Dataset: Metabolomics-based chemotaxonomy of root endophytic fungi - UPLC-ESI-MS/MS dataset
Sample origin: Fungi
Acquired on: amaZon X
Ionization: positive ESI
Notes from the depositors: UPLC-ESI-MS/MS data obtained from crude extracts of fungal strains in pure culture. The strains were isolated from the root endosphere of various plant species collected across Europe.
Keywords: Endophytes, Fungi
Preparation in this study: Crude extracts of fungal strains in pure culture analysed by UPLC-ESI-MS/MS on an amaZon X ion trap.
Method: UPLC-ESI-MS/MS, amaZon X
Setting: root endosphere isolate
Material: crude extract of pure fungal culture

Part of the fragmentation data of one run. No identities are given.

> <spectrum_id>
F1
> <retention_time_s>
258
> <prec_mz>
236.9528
      m/z Rel. Int.
===================
  159.104      1.00
  191.101      0.87
  203.072      0.80
  189.100      0.78
  193.041      0.67
  175.120      0.45
  137.090      0.34
  157.087      0.34
  176.135      0.34
  147.123      0.34
  185.116      0.33
  149.064      0.27
  219.056      0.25
  207.060      0.25
  217.069      0.23
  139.093      0.21
  161.081      0.18
  177.049      0.18
  165.072      0.16
  190.163      0.15
  131.052      0.15
  205.015      0.15

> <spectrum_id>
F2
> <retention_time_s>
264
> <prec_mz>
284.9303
      m/z Rel. Int.
===================
  225.090      1.00
  183.050      0.96
  267.077      0.88
  195.077      0.87
  197.065      0.44
  207.096      0.37
  169.117      0.20
  139.077      0.15
  223.105      0.14
  205.081      0.14
  167.092      0.13
  221.116      0.13
  265.128      0.09
  239.075      0.07
  226.101      0.06
  196.109      0.06
  241.065      0.05
  268.060      0.05
  249.056      0.05
  213.033      0.04
  184.060      0.04
  237.079      0.04

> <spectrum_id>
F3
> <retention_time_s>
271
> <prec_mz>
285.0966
      m/z Rel. Int.
===================
  225.119      1.00
  195.042      0.98
  183.055      0.96
  205.067      0.78
  223.080      0.53
  237.064      0.52
  139.072      0.49
  267.071      0.49
  207.077      0.46
  219.076      0.32
  197.023      0.28
  169.114      0.24
  221.039      0.21
  253.046      0.19
  196.039      0.15
  167.067      0.14
  265.061      0.14
  249.083      0.13
  184.079      0.12
  185.088      0.09
  226.060      0.08
  238.104      0.06

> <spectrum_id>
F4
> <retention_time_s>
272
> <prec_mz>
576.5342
      m/z Rel. Int.
===================
  461.232      1.00
  326.159      0.97
  251.105      0.61
  211.103      0.31
  462.285      0.23
  327.162      0.19
  183.123      0.18
  223.171      0.16
  439.189      0.11
  460.935      0.08
  559.229      0.08
  558.050      0.06
  433.205      0.06
  439.351      0.06
  538.181      0.05
  558.747      0.05
  409.047      0.05
  348.133      0.04
  212.097      0.04
  252.146      0.04
  392.103      0.04
  557.071      0.04

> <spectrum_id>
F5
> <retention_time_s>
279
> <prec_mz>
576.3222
      m/z Rel. Int.
===================
  461.214      1.00
  326.186      0.63
  251.037      0.47
  502.989      0.38
  515.021      0.34
  531.029      0.34
  183.141      0.32
  529.025      0.31
  557.078      0.31
  504.013      0.28
  505.051      0.22
  307.115      0.19
  516.063      0.19
  211.091      0.19
  327.141      0.18
  488.945      0.17
  530.128      0.16
  378.115      0.15
  559.061      0.14
  259.080      0.12
  291.044      0.12
  543.902      0.11

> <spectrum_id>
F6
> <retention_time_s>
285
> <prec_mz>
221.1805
      m/z Rel. Int.
===================
  111.113      1.00
  190.936      0.33
  191.106      0.32
  105.053      0.22
  107.021      0.20
  201.147      0.15
  121.116      0.13
  177.209      0.10
  158.929      0.05
  153.083      0.05
  165.084      0.05

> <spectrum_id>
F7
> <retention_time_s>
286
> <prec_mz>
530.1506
      m/z Rel. Int.
===================
  414.966      1.00
  251.077      0.79
  454.980      0.78
  511.939      0.64
  472.014      0.63
  494.074      0.42
  510.963      0.41
  209.022      0.25
  439.892      0.24
  455.989      0.24
  479.026      0.23
  500.001      0.22
  473.974      0.19
  512.938      0.18
  218.991      0.16
  398.024      0.15
  291.103      0.15
  262.898      0.15
  409.491      0.14
  493.108      0.14
  212.084      0.13
  311.928      0.13

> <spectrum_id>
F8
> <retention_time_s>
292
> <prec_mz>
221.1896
      m/z Rel. Int.
===================
  111.069      1.00
  193.079      0.17
  184.928      0.07
  176.928      0.07
  165.208      0.06
  177.123      0.03
  137.088      0.03
  191.016      0.03

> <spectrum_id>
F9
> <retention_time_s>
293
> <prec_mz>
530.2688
      m/z Rel. Int.
===================
  512.034      1.00
  494.009      0.97
  414.946      0.92
  455.002      0.91
  513.011      0.73
  472.016      0.49
  478.999      0.42
  455.997      0.35
  454.003      0.34
  415.942      0.27
  495.048      0.20
  438.980      0.17
  278.966      0.16
  472.970      0.13
  480.000      0.13
  431.890      0.10
  413.915      0.10
  510.971      0.09
  452.988      0.09
  440.005      0.08
  457.034      0.08
  417.011      0.07

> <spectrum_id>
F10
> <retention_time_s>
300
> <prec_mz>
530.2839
      m/z Rel. Int.
===================
  417.021      1.00
  512.009      0.72
  457.027      0.71
  454.996      0.68
  513.045      0.58
  414.997      0.56
  514.019      0.55
  481.030      0.53
  494.014      0.51
  472.024      0.45
  456.014      0.44
  474.025      0.40
  496.012      0.34
  479.000      0.30
  495.046      0.27
  454.035      0.25
  440.988      0.24
  416.025      0.18
  278.949      0.17
  439.048      0.15
  472.994      0.15
  291.083      0.11

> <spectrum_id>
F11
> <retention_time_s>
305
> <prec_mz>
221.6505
      m/z Rel. Int.
===================
  205.045      1.00
  177.080      0.51
  111.057      0.37
  191.025      0.26
  165.015      0.15
  179.074      0.13
  153.047      0.09
  172.996      0.08
  118.959      0.07
  151.147      0.05
  147.178      0.05
  193.098      0.04
  145.041      0.04

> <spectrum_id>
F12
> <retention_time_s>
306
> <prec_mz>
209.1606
      m/z Rel. Int.
===================
  165.106      1.00
  135.084      0.58
  175.055      0.40
  139.004      0.38
  167.014      0.24
  171.147      0.19
  131.084      0.19
  176.085      0.18
  178.979      0.16
  181.031      0.12
  179.203      0.10
  147.130      0.10
  179.960      0.06
  138.083      0.05
  149.080      0.04
  161.178      0.03
  119.110      0.03
  194.083      0.03

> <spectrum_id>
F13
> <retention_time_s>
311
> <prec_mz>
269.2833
      m/z Rel. Int.
===================
  251.102      1.00
  209.114      0.59
  207.081      0.58
  141.074      0.54
  233.076      0.39
  225.115      0.36
  165.099      0.32
  219.060      0.28
  179.129      0.17
  139.036      0.13
  210.138      0.10
  175.134      0.10
  181.169      0.10
  191.094      0.09
  174.106      0.07
  167.158      0.07
  252.103      0.06
  208.135      0.06
  163.015      0.06
  207.962      0.05
  173.107      0.05
  174.877      0.05

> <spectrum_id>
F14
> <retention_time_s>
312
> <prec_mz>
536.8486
      m/z Rel. Int.
===================
  269.112      1.00
  270.034      0.15
  251.119      0.11
  209.100      0.10
  207.073      0.07
  219.133      0.04
  225.110      0.03
  401.084      0.02

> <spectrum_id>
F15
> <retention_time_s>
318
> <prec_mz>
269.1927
      m/z Rel. Int.
===================
  251.083      1.00
  209.103      0.65
  207.070      0.56
  139.066      0.53
  249.068      0.48
  205.095      0.36
  141.105      0.36
  233.104      0.34
  225.089      0.33
  219.078      0.33
  221.079      0.27
  165.092      0.23
  223.094      0.16
  175.124      0.16
  181.072      0.15
  193.076      0.12
  189.101      0.11
  191.118      0.09
  140.093      0.08
  179.118      0.08
  173.084      0.07
  195.118      0.06

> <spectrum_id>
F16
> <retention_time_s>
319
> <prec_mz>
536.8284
      m/z Rel. Int.
===================
  269.098      1.00
  267.099      0.21
  270.135      0.14
  251.111      0.08
  209.134      0.05
  207.045      0.03
  249.032      0.02
  268.192      0.02

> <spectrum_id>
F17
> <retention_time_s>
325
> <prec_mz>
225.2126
      m/z Rel. Int.
===================
  205.050      1.00
  207.109      0.57
  179.093      0.55
  181.058      0.40
  147.089      0.28
  191.025      0.27
  165.057      0.25
  191.992      0.18
  175.072      0.16
  177.053      0.10
  109.108      0.08
  133.106      0.08
  152.030      0.07
  152.969      0.07
  139.088      0.07
  136.965      0.07
  167.049      0.06
  209.134      0.06
  182.067      0.06
  111.052      0.06
  194.994      0.06
  137.139      0.05

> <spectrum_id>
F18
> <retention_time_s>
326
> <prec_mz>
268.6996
      m/z Rel. Int.
===================
  225.090      1.00
  251.082      0.99
  207.089      0.70
  209.086      0.56
  139.061      0.44
  233.076      0.39
  141.066      0.32
  219.093      0.23
  167.054      0.20
  111.142      0.16
  165.048      0.16
  205.140      0.15
  173.099      0.14
  224.049      0.11
  181.052      0.11
  226.094      0.11
  177.099      0.11
  175.107      0.10
  195.064      0.09
  249.089      0.08
  179.101      0.08
  237.083      0.08

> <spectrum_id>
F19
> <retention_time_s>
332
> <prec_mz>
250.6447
      m/z Rel. Int.
===================
  217.072      1.00
  207.087      0.48
  209.046      0.47
  141.037      0.30
  139.064      0.27
  219.041      0.21
  218.054      0.16
  233.097      0.14
  175.062      0.10
  189.052      0.09
  205.068      0.08
  177.093      0.08
  221.118      0.08
  147.161      0.07
  163.175      0.07
  195.129      0.07
  231.043      0.07
  111.114      0.06
  190.994      0.06
  173.066      0.06
  161.112      0.05
  208.074      0.05

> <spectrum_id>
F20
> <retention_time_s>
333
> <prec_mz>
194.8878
      m/z Rel. Int.
===================
  175.016      1.00
  137.046      0.99
  155.109      0.93
  165.069      0.88
  147.086      0.74
  109.090      0.40
  125.006      0.23
  151.042      0.21
  149.022      0.19
  105.107      0.16
  147.170      0.12
  133.105      0.12
  156.102      0.09

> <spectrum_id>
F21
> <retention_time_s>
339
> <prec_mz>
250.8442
      m/z Rel. Int.
===================
  205.062      1.00
  233.062      0.98
  207.089      0.44
  139.053      0.18
  189.101      0.14
  209.086      0.13
  201.003      0.07
  177.112      0.07
  217.076      0.06
  175.100      0.06
  219.058      0.06
  221.098      0.04
  191.037      0.04
  141.068      0.04
  147.084      0.03
  203.088      0.03
  179.100      0.03
  173.065      0.03
  161.049      0.02
  232.111      0.02
  193.088      0.02

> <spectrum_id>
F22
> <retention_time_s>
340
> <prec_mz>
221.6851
      m/z Rel. Int.
===================
  111.091      1.00
  191.035      0.75
  179.028      0.70
  193.003      0.64
  181.066      0.57
  201.131      0.49
  161.092      0.28
  177.128      0.24
  147.073      0.24
  108.897      0.23
  187.169      0.21
  202.902      0.19
  159.037      0.19
  175.086      0.16
  205.147      0.16
  203.119      0.16
  157.085      0.15
  139.022      0.15
  163.046      0.15
  133.140      0.15
  145.143      0.14
  220.053      0.14

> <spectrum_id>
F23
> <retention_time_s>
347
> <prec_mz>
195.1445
      m/z Rel. Int.
===================
  125.060      1.00
  165.014      0.46
  152.975      0.39
  109.131      0.27
  175.061      0.26
  139.081      0.24
  177.027      0.14
  107.055      0.13
  136.147      0.09
  176.039      0.06
  161.051      0.06
  154.989      0.05
  154.052      0.05
  136.965      0.05
  105.052      0.04
  149.178      0.04
  167.115      0.03
  120.927      0.03
  122.954      0.03

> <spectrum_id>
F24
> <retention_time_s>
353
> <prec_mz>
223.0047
      m/z Rel. Int.
===================
  181.067      1.00
  191.072      0.63
  205.055      0.33
  111.087      0.32
  163.063      0.15
  149.010      0.12
  179.029      0.11
  145.084      0.10
  135.100      0.10
  193.036      0.10
  147.041      0.09
  177.021      0.09
  133.028      0.05
  175.049      0.05
  172.978      0.04
  153.105      0.03
  139.064      0.03
  202.988      0.03
  113.115      0.03
  164.973      0.03
  179.163      0.03
  119.120      0.03

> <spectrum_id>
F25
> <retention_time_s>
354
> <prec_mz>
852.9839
      m/z Rel. Int.
===================
  706.388      1.00
  707.425      0.55
  398.312      0.18
  708.365      0.14
  399.348      0.12
  587.110      0.03
  833.866      0.02
  366.298      0.02
  380.228      0.02

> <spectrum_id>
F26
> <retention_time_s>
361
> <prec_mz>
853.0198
      m/z Rel. Int.
===================
  706.409      1.00
  707.341      0.42
  582.071      0.28
  583.006      0.19
  587.028      0.17
  585.038      0.14
  398.277      0.12
  708.420      0.09
  586.018      0.07
  588.031      0.06
  707.506      0.06
  584.015      0.06
  834.226      0.06
  589.030      0.05
  399.397      0.04
  833.011      0.04
  834.023      0.03
  542.084      0.03
  835.190      0.03
  561.263      0.03
  605.091      0.03
  287.048      0.03

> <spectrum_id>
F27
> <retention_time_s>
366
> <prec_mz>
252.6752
      m/z Rel. Int.
===================
  233.086      1.00
  235.120      0.67
  205.103      0.40
  139.047      0.36
  207.098      0.18
  189.109      0.16
  234.110      0.15
  175.073      0.14
  191.128      0.10
  159.089      0.09
  209.097      0.08
  203.103      0.08
  151.119      0.06
  206.113      0.06
  140.079      0.05
  177.128      0.05
  174.115      0.05
  147.129      0.05
  173.038      0.04
  167.078      0.04
  165.097      0.04
  201.086      0.04

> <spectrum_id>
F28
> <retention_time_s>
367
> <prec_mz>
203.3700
      m/z Rel. Int.
===================
  194.022      1.00
  175.050      0.57
  172.903      0.57
  182.959      0.53
  173.928      0.34
  146.896      0.19
  159.020      0.13
  171.205      0.06

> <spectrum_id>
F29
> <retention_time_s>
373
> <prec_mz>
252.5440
      m/z Rel. Int.
===================
  235.073      1.00
  233.067      0.27
  209.067      0.22
  139.094      0.19
  167.067      0.15
  207.114      0.13
  168.103      0.08
  191.116      0.08
  175.073      0.07
  205.068      0.07
  189.096      0.06
  151.050      0.06
  203.089      0.05
  141.040      0.04
  159.111      0.04
  169.039      0.04
  217.144      0.04
  165.069      0.04
  176.085      0.04
  193.099      0.03
  181.122      0.03
  234.095      0.03

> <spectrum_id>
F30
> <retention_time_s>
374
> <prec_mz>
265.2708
      m/z Rel. Int.
===================
  203.078      1.00
  247.055      0.77
  139.024      0.10
  204.082      0.08
  177.110      0.07
  248.022      0.07
  219.022      0.05
  191.098      0.04
  175.161      0.04
  215.093      0.02
